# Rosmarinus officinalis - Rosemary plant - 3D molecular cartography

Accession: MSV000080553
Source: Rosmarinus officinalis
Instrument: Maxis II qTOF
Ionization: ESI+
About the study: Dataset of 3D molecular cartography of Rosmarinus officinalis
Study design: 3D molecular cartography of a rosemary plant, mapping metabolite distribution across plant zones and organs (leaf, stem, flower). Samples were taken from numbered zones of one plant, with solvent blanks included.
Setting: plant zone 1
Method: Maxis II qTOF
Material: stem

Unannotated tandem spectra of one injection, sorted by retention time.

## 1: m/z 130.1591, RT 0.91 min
101.719 → 13
107.472 → 13
130.157 → 100

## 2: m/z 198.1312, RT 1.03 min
71.081 → 28
115.957 → 19
155.934 → 13
163.038 → 21
174.974 → 100
175.008 → 15
192.985 → 38

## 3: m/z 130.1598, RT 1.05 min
88.980 → 6
89.044 → 2
98.014 → 14
106.990 → 8
111.968 → 8
112.077 → 10
119.015 → 10
125.051 → 9
130.158 → 100

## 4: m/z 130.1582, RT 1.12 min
99.010 → 13
111.968 → 3
130.158 → 100

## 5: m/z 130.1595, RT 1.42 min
100.990 → 15
124.974 → 20
130.161 → 100

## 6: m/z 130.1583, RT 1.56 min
88.952 → 11
97.522 → 13
98.514 → 27
130.160 → 100

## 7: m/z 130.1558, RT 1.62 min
78.995 → 8
83.004 → 13
127.864 → 7
130.158 → 100

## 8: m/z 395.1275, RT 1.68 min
331.196 → 5
333.073 → 8
385.799 → 21
395.125 → 100

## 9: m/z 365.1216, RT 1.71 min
227.939 → 11
304.927 → 5
319.159 → 15
342.183 → 16
350.838 → 16
365.120 → 100

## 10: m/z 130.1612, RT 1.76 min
72.035 → 11
72.937 → 3
88.080 → 3
118.930 → 12
130.160 → 100

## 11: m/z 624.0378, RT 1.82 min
293.003 → 18
309.883 → 5
560.016 → 16
624.030 → 100

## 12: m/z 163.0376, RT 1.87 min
79.018 → 8
82.013 → 6
89.040 → 9
97.988 → 10
117.028 → 3
135.054 → 3
139.987 → 15
145.025 → 17
146.039 → 11
163.036 → 100

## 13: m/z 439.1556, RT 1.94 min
132.843 → 11
151.155 → 12
403.095 → 14
439.154 → 100

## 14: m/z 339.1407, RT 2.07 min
185.705 → 5
201.098 → 7
339.138 → 100

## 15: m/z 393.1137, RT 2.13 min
126.984 → 12
347.146 → 18
352.191 → 8
365.202 → 9
393.119 → 100

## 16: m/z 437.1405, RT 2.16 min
91.056 → 15
91.074 → 3
196.933 → 6
344.942 → 16
410.267 → 4
437.138 → 100

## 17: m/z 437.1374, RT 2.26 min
123.114 → 11
161.059 → 10
310.668 → 5
359.248 → 6
434.871 → 3
437.138 → 100

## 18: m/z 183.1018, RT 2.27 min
89.936 → 24
95.010 → 12
109.100 → 43
113.960 → 26
117.017 → 20
127.076 → 10
131.979 → 12
141.958 → 100
152.102 → 18
159.818 → 17
159.970 → 53
159.996 → 14
165.085 → 24
183.102 → 56

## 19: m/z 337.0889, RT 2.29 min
185.045 → 23
209.952 → 8
335.017 → 11
337.088 → 100

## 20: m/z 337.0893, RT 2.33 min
241.019 → 3
241.046 → 13
280.152 → 13
314.181 → 7
337.086 → 100

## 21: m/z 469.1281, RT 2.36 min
113.924 → 15
175.037 → 15
394.816 → 5
469.129 → 100

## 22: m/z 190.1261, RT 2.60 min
190.053 → 4
190.086 → 17
190.122 → 100
190.171 → 20

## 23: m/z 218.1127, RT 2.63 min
99.317 → 60
158.174 → 71
194.997 → 100

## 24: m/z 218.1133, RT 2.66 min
171.853 → 100
185.959 → 21

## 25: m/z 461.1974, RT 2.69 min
328.142 → 10
329.157 → 13
335.089 → 4
461.199 → 100

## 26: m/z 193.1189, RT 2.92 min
128.061 → 7
151.950 → 18
161.056 → 73
193.118 → 100

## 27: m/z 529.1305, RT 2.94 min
127.118 → 4
303.086 → 12
331.070 → 12
529.131 → 100

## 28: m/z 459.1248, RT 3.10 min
297.077 → 19
311.074 → 11
459.123 → 100

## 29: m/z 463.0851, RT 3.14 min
88.062 → 2
241.062 → 6
258.052 → 7
281.084 → 5
285.034 → 8
287.053 → 100
301.070 → 13
421.362 → 4
455.188 → 4

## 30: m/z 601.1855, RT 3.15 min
261.323 → 3
391.120 → 10
601.190 → 100
